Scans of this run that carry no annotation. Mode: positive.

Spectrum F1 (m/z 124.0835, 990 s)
84.9594 (48), 122.0964 (221), 124.0870 (999)

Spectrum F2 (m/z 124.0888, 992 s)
83.0603 (49), 84.9595 (57), 122.0964 (202), 124.0871 (999)

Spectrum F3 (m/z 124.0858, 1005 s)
84.9592 (54), 122.0967 (245), 124.0874 (999)

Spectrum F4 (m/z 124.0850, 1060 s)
83.0598 (55), 122.0964 (196), 124.0869 (999)

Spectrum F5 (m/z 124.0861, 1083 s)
83.0609 (45), 106.0654 (51), 122.0968 (300), 124.0871 (999)

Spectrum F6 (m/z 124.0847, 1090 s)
83.0610 (86), 106.0651 (36), 122.0965 (191), 124.0871 (999)

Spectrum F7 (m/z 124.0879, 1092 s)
122.0962 (335), 124.0871 (999)

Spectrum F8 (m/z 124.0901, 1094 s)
83.0603 (71), 122.0966 (307), 124.0870 (999)

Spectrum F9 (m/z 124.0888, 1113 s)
83.0601 (38), 122.0962 (226), 124.0871 (999)

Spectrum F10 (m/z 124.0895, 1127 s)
83.0603 (43), 122.0965 (341), 124.0871 (999)

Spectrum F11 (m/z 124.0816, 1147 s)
83.0600 (135), 122.0963 (999)

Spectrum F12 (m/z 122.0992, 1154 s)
79.0542 (60), 83.0606 (100), 122.0968 (999)

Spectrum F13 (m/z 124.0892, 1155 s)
83.0600 (38), 122.0964 (206), 124.0872 (999)

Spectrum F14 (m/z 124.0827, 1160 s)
83.0602 (157), 106.0650 (104), 122.0967 (999)

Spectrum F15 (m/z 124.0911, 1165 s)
79.0544 (32), 82.0651 (32), 83.0610 (37), 122.0965 (252), 124.0872 (999)

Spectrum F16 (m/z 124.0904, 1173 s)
83.0600 (49), 122.0963 (360), 124.0871 (999)

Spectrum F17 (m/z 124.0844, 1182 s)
82.0656 (41), 83.0602 (89), 122.0962 (400), 124.0870 (999)

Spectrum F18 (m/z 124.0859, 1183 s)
79.0542 (32), 83.0606 (46), 106.0652 (31), 122.0965 (310), 124.0870 (999)

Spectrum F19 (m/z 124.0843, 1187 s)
83.0602 (46), 122.0966 (358), 124.0870 (999)

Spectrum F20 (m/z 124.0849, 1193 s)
83.0609 (44), 106.0656 (42), 122.0968 (362), 124.0874 (999)

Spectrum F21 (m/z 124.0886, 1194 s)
83.0606 (52), 122.0968 (409), 124.0875 (999)

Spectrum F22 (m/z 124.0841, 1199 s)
83.0603 (54), 106.0656 (23), 122.0970 (273), 124.0872 (999)

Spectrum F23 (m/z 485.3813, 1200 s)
485.3818 (999)

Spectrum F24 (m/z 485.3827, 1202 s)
485.3820 (999)

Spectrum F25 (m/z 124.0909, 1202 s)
77.0386 (31), 83.0604 (45), 122.0966 (296), 124.0874 (999)

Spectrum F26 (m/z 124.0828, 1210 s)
83.0609 (101), 122.0967 (999)

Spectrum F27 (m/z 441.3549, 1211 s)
441.3552 (999)

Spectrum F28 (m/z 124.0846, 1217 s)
82.0649 (23), 83.0605 (73), 106.0661 (29), 122.0966 (313), 124.0871 (999)

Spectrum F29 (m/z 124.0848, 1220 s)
82.0649 (44), 83.0605 (52), 106.0646 (44), 122.0965 (420), 124.0871 (999)

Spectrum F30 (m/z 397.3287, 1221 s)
397.3291 (999)

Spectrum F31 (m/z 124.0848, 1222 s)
77.0379 (32), 83.0599 (42), 106.0652 (29), 122.0966 (364), 124.0870 (999)

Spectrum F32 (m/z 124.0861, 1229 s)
83.0603 (51), 106.0653 (25), 122.0965 (329), 124.0871 (999)

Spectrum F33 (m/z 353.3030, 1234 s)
61.0106 (44), 90.9770 (59), 353.3034 (999)

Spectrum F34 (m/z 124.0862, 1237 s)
83.0605 (66), 106.0661 (30), 122.0965 (396), 124.0873 (999)

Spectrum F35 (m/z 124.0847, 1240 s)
83.0604 (79), 106.0655 (25), 107.0729 (22), 122.0966 (342), 124.0872 (999)

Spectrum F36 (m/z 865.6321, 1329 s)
459.2167 (53), 460.2243 (65), 461.2338 (54), 533.2536 (63), 593.2764 (63), 611.4055 (56), 865.6315 (999)

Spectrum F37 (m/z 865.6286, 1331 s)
563.4070 (55), 593.2766 (90), 611.4053 (63), 865.6315 (999)

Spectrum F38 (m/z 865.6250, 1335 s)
459.2190 (59), 460.2236 (51), 593.2754 (103), 611.4077 (55), 863.6687 (56), 865.6307 (999)

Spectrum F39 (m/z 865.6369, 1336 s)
460.2254 (64), 461.2340 (56), 533.2542 (67), 563.4082 (56), 593.2779 (163), 611.4049 (61), 865.6315 (999)

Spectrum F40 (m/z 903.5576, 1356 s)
420.2306 (162), 421.2372 (181), 451.2125 (249), 465.2281 (304), 466.2321 (103), 488.2199 (108), 493.2592 (157), 503.2437 (409), 504.2472 (151), 523.2332 (134), 537.2496 (265), 538.2557 (207), 565.2446 (117), 625.2660 (725), 626.2697 (293), 885.5529 (342), 886.5569 (205), 903.5636 (999)

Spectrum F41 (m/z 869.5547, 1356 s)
431.1867 (93), 433.2381 (117), 445.2019 (143), 445.2375 (93), 446.2083 (103), 459.2178 (288), 460.2247 (339), 461.2320 (272), 473.2332 (137), 474.2393 (95), 487.2491 (289), 488.2527 (110), 533.2544 (240), 591.2596 (108), 592.2665 (183), 593.2752 (883), 594.2782 (328), 869.5567 (999)

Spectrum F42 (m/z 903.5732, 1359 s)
405.2073 (122), 420.2307 (216), 421.2374 (212), 451.2126 (271), 465.2285 (360), 466.2319 (137), 493.2602 (183), 503.2440 (462), 504.2473 (163), 523.2342 (144), 537.2499 (315), 538.2556 (200), 565.2447 (125), 625.2657 (747), 626.2690 (298), 885.5530 (342), 886.5561 (223), 903.5635 (999)

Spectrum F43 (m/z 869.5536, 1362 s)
444.2299 (98), 445.2010 (81), 445.2369 (105), 459.2171 (195), 459.2536 (94), 460.2240 (192), 461.2310 (140), 473.2327 (165), 474.2385 (112), 487.2485 (462), 488.2518 (170), 531.2381 (101), 533.2530 (123), 591.2593 (156), 592.2650 (114), 593.2750 (404), 594.2786 (147), 869.5565 (999)

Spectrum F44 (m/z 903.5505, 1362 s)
420.2305 (173), 421.2375 (184), 451.2128 (251), 465.2283 (316), 466.2320 (113), 488.2199 (115), 493.2595 (157), 503.2438 (411), 504.2472 (138), 523.2335 (128), 537.2493 (272), 538.2549 (192), 565.2443 (117), 625.2648 (711), 626.2683 (281), 885.5518 (331), 886.5549 (203), 903.5621 (999)

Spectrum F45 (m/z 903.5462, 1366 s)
405.2077 (172), 420.2305 (287), 421.2376 (298), 451.2124 (403), 465.2284 (509), 466.2325 (193), 488.2202 (190), 493.2597 (259), 503.2442 (683), 504.2475 (249), 523.2343 (215), 537.2493 (424), 538.2548 (301), 565.2443 (155), 625.2654 (999), 626.2690 (344), 885.5518 (442), 886.5552 (288)

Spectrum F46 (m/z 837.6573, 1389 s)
90.9766 (180), 158.9652 (44), 226.9513 (204), 294.9392 (57), 362.9265 (201), 430.9133 (194), 835.5739 (156), 835.6407 (124), 836.0750 (150), 837.6564 (999)

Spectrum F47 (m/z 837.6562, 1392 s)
90.9766 (215), 158.9634 (54), 226.9517 (200), 294.9384 (50), 317.2083 (50), 362.9264 (255), 430.9129 (153), 835.5757 (142), 835.6430 (95), 836.0744 (181), 837.6573 (999)

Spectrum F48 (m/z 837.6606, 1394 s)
90.9766 (205), 158.9644 (46), 226.9519 (201), 294.9385 (50), 362.9263 (170), 430.9139 (203), 835.5757 (119), 835.6412 (85), 836.0782 (100), 837.6563 (999)

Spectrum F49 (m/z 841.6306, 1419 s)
362.9261 (60), 587.4062 (54), 839.6677 (54), 841.6308 (999)

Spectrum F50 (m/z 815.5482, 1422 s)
419.2232 (99), 447.2184 (100), 449.1967 (222), 463.2115 (273), 464.2146 (147), 475.2137 (183), 519.2413 (209), 520.2424 (107), 536.2416 (171), 537.2484 (999), 538.2533 (342), 587.4055 (124), 813.5676 (216), 815.5466 (270)

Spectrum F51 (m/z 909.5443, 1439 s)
226.9526 (55), 430.9131 (55), 631.2513 (554), 632.2569 (249), 633.2581 (53), 909.5485 (999)

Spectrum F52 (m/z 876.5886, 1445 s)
434.2420 (65), 446.2069 (82), 447.2110 (112), 448.2182 (83), 449.2232 (64), 460.2231 (141), 461.2287 (221), 462.2342 (215), 463.2383 (127), 507.2309 (70), 534.2585 (150), 535.2606 (176), 536.2646 (92), 594.2781 (165), 595.2817 (197), 596.2847 (90), 873.5801 (274), 874.5829 (999)

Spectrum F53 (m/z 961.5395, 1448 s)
509.1941 (59), 510.2027 (331), 511.2064 (91), 523.2090 (60), 524.2162 (140), 539.2413 (614), 540.2447 (229), 605.2133 (71), 615.2573 (280), 616.2612 (87), 619.2300 (57), 637.2406 (51), 893.5545 (999), 894.5579 (652), 895.5594 (148), 915.5365 (233), 916.5395 (215), 917.5444 (61)

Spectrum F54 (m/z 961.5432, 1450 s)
510.2026 (371), 511.2061 (102), 523.2097 (54), 524.2183 (185), 525.2188 (51), 539.2413 (840), 540.2452 (197), 561.2231 (111), 615.2568 (295), 616.2573 (101), 619.2272 (75), 637.2337 (58), 893.5554 (999), 894.5588 (672), 895.5618 (200), 915.5370 (335), 916.5392 (172), 917.5436 (54)

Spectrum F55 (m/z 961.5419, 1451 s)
509.1941 (53), 510.2025 (373), 511.2043 (103), 524.2178 (138), 539.2411 (685), 540.2443 (265), 541.2474 (52), 561.2243 (73), 605.2115 (67), 615.2573 (253), 616.2584 (98), 619.2299 (71), 893.5543 (999), 894.5573 (635), 895.5613 (220), 915.5372 (325), 916.5377 (189), 917.5410 (73)

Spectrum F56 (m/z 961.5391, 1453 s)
509.1949 (58), 510.2014 (359), 511.2057 (142), 524.2172 (154), 538.2322 (63), 539.2413 (716), 540.2449 (237), 561.2220 (82), 605.2142 (55), 615.2572 (216), 616.2616 (99), 619.2287 (67), 893.5550 (999), 894.5585 (645), 895.5601 (170), 915.5342 (280), 916.5395 (219), 917.5414 (70)

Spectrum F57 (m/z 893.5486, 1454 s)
495.1786 (35), 509.1946 (43), 510.2022 (245), 511.2060 (86), 523.2096 (37), 524.2180 (128), 525.2218 (47), 538.2331 (30), 539.2418 (999), 540.2452 (364), 541.2479 (67), 583.2324 (31), 614.2495 (46), 615.2573 (341), 616.2607 (130), 617.2629 (25), 893.5554 (619)

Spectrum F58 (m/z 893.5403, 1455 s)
495.1790 (49), 509.1960 (37), 510.2025 (274), 511.2055 (93), 523.2107 (44), 524.2181 (143), 525.2207 (43), 538.2330 (31), 539.2418 (999), 540.2449 (352), 541.2487 (58), 583.2310 (43), 614.2507 (37), 615.2578 (335), 616.2607 (136), 617.2644 (30)

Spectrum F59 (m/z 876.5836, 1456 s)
433.1936 (74), 434.2412 (78), 435.2451 (74), 446.2047 (83), 447.2109 (100), 448.2167 (102), 460.2219 (137), 461.2278 (240), 462.2327 (231), 463.2378 (122), 534.2571 (148), 535.2603 (171), 536.2644 (73), 594.2769 (176), 595.2808 (200), 596.2837 (88), 873.5781 (299), 874.5814 (999)

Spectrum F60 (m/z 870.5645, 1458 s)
431.1862 (324), 432.1918 (171), 433.2381 (393), 434.2433 (186), 445.2018 (409), 446.2083 (342), 447.2164 (316), 459.2176 (685), 460.2245 (999), 461.2317 (776), 462.2359 (199), 505.2229 (350), 533.2546 (834), 534.2578 (281), 592.2683 (268), 593.2760 (849), 594.2792 (287), 870.5658 (233)

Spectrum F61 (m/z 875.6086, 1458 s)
432.1905 (87), 434.2420 (105), 446.2063 (136), 447.2129 (129), 448.2196 (94), 460.2228 (231), 461.2285 (334), 462.2343 (240), 463.2392 (99), 506.2264 (92), 533.2546 (84), 534.2582 (209), 535.2609 (157), 593.2739 (120), 594.2784 (239), 595.2822 (160), 872.5770 (152), 873.5798 (999)

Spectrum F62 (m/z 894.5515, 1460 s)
495.1780 (33), 509.1932 (50), 510.2014 (235), 511.2052 (91), 512.2112 (21), 523.2092 (39), 524.2168 (139), 525.2209 (44), 538.2325 (31), 539.2409 (999), 540.2442 (378), 541.2477 (53), 583.2305 (30), 614.2488 (35), 615.2572 (290), 616.2591 (129), 894.5577 (372)

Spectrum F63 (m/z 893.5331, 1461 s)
495.1789 (32), 509.1936 (34), 510.2019 (210), 511.2048 (73), 523.2102 (30), 524.2172 (123), 525.2205 (38), 538.2331 (24), 539.2414 (999), 540.2448 (358), 541.2472 (63), 583.2305 (30), 614.2499 (37), 615.2568 (331), 616.2599 (123), 617.2610 (30)

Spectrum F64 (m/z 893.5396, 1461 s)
495.1786 (30), 509.1941 (36), 510.2017 (246), 511.2052 (82), 523.2085 (29), 524.2166 (114), 525.2203 (43), 538.2325 (30), 539.2411 (999), 540.2444 (363), 541.2472 (65), 583.2305 (39), 614.2496 (47), 615.2571 (322), 616.2599 (129), 617.2635 (34)

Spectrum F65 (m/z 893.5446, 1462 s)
495.1779 (30), 509.1937 (35), 510.2014 (239), 511.2048 (83), 523.2094 (35), 524.2164 (105), 525.2209 (48), 538.2320 (32), 539.2410 (999), 540.2442 (353), 541.2482 (57), 583.2304 (36), 614.2486 (42), 615.2567 (300), 616.2598 (122), 617.2629 (22), 893.5533 (585)

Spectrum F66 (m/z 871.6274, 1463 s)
431.1862 (324), 432.1919 (182), 433.2382 (393), 434.2434 (186), 445.2018 (418), 446.2084 (345), 447.2163 (323), 459.2176 (672), 460.2245 (999), 461.2316 (794), 462.2358 (225), 473.2330 (143), 505.2229 (342), 533.2542 (830), 534.2577 (307), 592.2676 (261), 593.2750 (860), 594.2783 (313)

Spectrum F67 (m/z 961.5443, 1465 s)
510.2016 (290), 511.2046 (95), 524.2186 (110), 525.2210 (52), 539.2417 (528), 540.2440 (246), 561.2235 (59), 605.2128 (52), 615.2565 (230), 616.2603 (78), 619.2313 (76), 893.5549 (999), 894.5571 (579), 895.5609 (192), 915.5352 (306), 916.5407 (180), 917.5451 (63)

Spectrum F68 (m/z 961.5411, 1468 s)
510.2026 (352), 511.2069 (94), 524.2167 (180), 525.2208 (59), 539.2414 (703), 540.2455 (232), 541.2467 (59), 560.2148 (46), 561.2242 (137), 615.2567 (258), 616.2615 (83), 619.2312 (59), 893.5556 (999), 894.5584 (652), 895.5589 (164), 915.5391 (235), 916.5411 (176), 917.5441 (56)

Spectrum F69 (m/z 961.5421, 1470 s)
510.2038 (299), 511.2049 (68), 524.2184 (141), 525.2216 (66), 539.2422 (680), 540.2466 (179), 561.2249 (64), 615.2582 (271), 616.2612 (117), 619.2286 (62), 887.5658 (52), 893.5569 (999), 894.5585 (602), 895.5616 (196), 915.5356 (292), 916.5402 (187)

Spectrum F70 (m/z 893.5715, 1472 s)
495.1801 (40), 509.1953 (44), 510.2031 (247), 511.2069 (95), 523.2125 (27), 524.2193 (144), 525.2225 (34), 538.2361 (33), 539.2427 (999), 540.2459 (390), 541.2498 (58), 583.2324 (35), 614.2498 (42), 615.2587 (331), 616.2617 (124), 617.2672 (26)

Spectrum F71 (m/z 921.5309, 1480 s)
464.1769 (80), 493.1769 (72), 522.1831 (86), 523.1866 (70), 537.2050 (172), 538.2087 (64), 625.2228 (999), 626.2254 (468), 627.2209 (397), 628.2252 (99), 642.2246 (78), 643.2328 (400), 644.2327 (136), 645.2311 (174), 903.5214 (170), 904.5234 (100), 905.5204 (76), 921.5309 (92)

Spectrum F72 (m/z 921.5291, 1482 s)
483.2175 (76), 493.1785 (67), 522.1799 (103), 523.1888 (77), 537.2055 (140), 538.2066 (91), 539.2003 (85), 625.2216 (999), 626.2249 (439), 627.2202 (388), 628.2230 (114), 642.2247 (74), 643.2315 (424), 644.2354 (179), 645.2293 (150), 903.5172 (197), 904.5199 (95), 905.5204 (82)

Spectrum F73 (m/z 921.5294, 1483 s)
483.2183 (54), 493.1789 (54), 522.1827 (60), 523.1893 (58), 537.2053 (134), 538.2072 (54), 625.2222 (999), 626.2249 (394), 627.2211 (313), 628.2230 (114), 642.2240 (51), 643.2319 (384), 644.2328 (146), 645.2296 (151), 903.5187 (132), 904.5216 (92), 905.5184 (64), 921.5308 (57)

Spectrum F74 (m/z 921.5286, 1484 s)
483.2186 (60), 494.1855 (63), 509.1728 (72), 522.1814 (61), 523.1864 (58), 537.2055 (202), 539.2041 (63), 625.2215 (999), 626.2252 (443), 627.2210 (357), 628.2229 (91), 643.2319 (313), 644.2362 (140), 645.2311 (129), 903.5178 (150), 904.5211 (128), 905.5212 (86), 921.5322 (71)

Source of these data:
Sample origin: Pseudo-nitzschia multistriata
Instrument: Bruker Daltonics maXis series
Preparation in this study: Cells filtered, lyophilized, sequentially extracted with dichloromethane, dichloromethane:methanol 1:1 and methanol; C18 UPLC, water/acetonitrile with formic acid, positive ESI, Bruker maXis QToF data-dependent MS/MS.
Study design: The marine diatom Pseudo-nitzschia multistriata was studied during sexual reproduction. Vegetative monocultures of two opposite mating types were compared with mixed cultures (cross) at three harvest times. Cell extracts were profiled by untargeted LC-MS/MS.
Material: cell pellet endo-metabolites
Medium: artificial sea water
Data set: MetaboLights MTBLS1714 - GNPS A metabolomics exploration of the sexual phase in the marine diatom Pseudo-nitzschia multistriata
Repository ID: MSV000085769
